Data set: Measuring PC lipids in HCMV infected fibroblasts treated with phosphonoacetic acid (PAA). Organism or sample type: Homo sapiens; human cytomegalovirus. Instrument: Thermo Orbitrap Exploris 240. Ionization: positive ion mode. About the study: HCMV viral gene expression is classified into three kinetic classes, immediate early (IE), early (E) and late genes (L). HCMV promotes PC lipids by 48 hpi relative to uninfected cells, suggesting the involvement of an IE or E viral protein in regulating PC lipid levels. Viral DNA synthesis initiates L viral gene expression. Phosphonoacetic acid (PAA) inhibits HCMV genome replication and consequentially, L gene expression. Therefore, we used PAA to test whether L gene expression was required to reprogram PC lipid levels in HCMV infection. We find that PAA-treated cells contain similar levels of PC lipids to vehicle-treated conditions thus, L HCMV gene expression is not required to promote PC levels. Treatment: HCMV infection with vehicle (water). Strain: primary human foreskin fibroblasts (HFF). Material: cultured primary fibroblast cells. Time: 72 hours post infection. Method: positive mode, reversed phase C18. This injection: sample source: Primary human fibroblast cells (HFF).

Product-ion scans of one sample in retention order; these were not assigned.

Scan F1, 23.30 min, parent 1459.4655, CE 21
{"peaks": {"344.2566": 84,"736.8453": 78,"783.3439": 79,"966.9396": 82,"1063.0067": 96,"1090.6182": 82,"1109.1458": 90,"1156.0284": 83,"1410.2195": 85,"1416.5709": 100,"1436.2522": 92}}

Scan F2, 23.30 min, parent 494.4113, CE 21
{"peaks": {"66.0628": 22,"113.8881": 21,"191.1819": 19,"203.0856": 100,"232.1289": 20}}

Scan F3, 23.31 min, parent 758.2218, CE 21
{"peaks": {"131.9486": 2,"141.0606": 3,"149.0451": 6,"160.1508": 2,"178.0128": 2,"221.0846": 5,"225.0431": 4,"281.0509": 15,"294.9877": 2,"299.0619": 22,"307.7005": 2,"341.0180": 4,"355.0701": 9,"359.0290": 15,"415.0355": 17,"429.0870": 10,"503.1080": 15,"758.2211": 100}}

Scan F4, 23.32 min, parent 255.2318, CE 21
{"peaks": {"51.8975": 24,"68.9429": 24,"170.8602": 26,"179.8503": 24,"194.0095": 100,"212.2504": 26,"255.2312": 43}}

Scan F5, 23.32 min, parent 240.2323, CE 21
{"peaks": {"115.1400": 17,"167.1975": 20,"203.0854": 100,"240.2326": 89}}

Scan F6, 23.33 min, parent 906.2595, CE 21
{"peaks": {"157.7986": 14,"355.0696": 23,"429.0881": 30,"906.2578": 100}}

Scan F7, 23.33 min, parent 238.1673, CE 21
{"peaks": {"131.0858": 20,"132.0888": 19,"203.0853": 37,"238.1671": 100}}

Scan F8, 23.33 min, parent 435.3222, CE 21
{"peaks": {"66.9380": 91,"131.0823": 77,"133.8775": 100,"171.0176": 96,"337.3333": 88}}

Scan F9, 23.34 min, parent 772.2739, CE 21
{"peaks": {"84.5133": 98,"120.5444": 98,"136.3134": 96,"166.4470": 87,"301.5155": 87,"302.5683": 96,"326.2995": 85,"439.3479": 100}}

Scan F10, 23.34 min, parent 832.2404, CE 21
{"peaks": {"149.0447": 10,"209.7913": 6,"221.0849": 8,"225.0430": 7,"281.0518": 12,"299.0620": 19,"317.6823": 6,"355.0695": 61,"415.0389": 7,"429.0906": 9,"832.2406": 100}}

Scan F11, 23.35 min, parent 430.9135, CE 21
{"peaks": {"98.9845": 20,"113.9004": 14,"158.9643": 65,"203.0856": 100,"361.0277": 20}}

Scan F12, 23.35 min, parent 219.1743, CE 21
{"peaks": {"53.0590": 5,"68.0681": 5,"147.0595": 6,"202.0888": 8,"219.1744": 100}}
